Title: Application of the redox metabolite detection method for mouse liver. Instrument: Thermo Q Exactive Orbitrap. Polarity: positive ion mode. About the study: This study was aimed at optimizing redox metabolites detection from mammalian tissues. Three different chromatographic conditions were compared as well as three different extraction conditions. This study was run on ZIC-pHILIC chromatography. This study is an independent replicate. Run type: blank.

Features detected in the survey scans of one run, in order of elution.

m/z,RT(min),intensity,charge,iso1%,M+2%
180.940,14.99,1.3e4,-,-,-
251.046,15.02,2.6e4,-,-,-
136.076,15.02,2.5e4,-,-,-
250.891,15.02,2.3e4,-,-,-
166.098,15.02,2.2e4,-,-,-
278.269,15.02,2.1e4,-,-,-
165.091,15.02,2.0e4,-,-,-
305.268,15.02,2.0e4,-,-,-
193.122,15.02,1.8e4,-,-,-
300.201,15.02,1.7e4,-,-,-
199.133,15.02,1.3e4,-,-,-
173.081,15.02,1.2e4,-,-,-
208.938,15.04,1.9e4,-,-,-
102.013,15.04,1.8e4,-,-,-
380.874,15.04,1.6e4,-,-,-
614.482,15.04,1.6e4,-,-,-
179.990,15.04,1.5e4,-,-,-
161.133,15.04,1.1e4,-,-,-
202.934,15.07,2.0e4,-,-,-
162.099,15.07,1.4e4,-,-,-
155.047,15.09,2.2e4,-,-,-
137.096,15.09,1.9e4,-,-,-
177.976,15.09,1.6e4,-,-,-
437.345,15.12,2.7e4,-,-,-
415.042,15.12,2.5e4,-,-,-
350.326,15.12,2.5e4,-,-,-
512.415,15.12,2.2e4,-,-,-
308.279,15.12,2.1e4,-,-,-
100.039,15.12,2.0e4,-,-,-
539.163,15.12,1.7e4,-,-,-
120.089,15.12,1.6e4,-,-,-
193.159,15.12,1.4e4,-,-,-
213.148,15.12,1.4e4,-,-,-
164.070,15.12,1.3e4,-,-,-
408.272,15.14,2.1e4,-,-,-
336.310,15.14,1.9e4,-,-,-
334.873,15.17,2.2e4,-,-,-
127.087,15.19,1.4e4,-,-,-
201.160,15.19,1.4e4,-,-,-
417.238,15.22,2.1e4,-,-,-
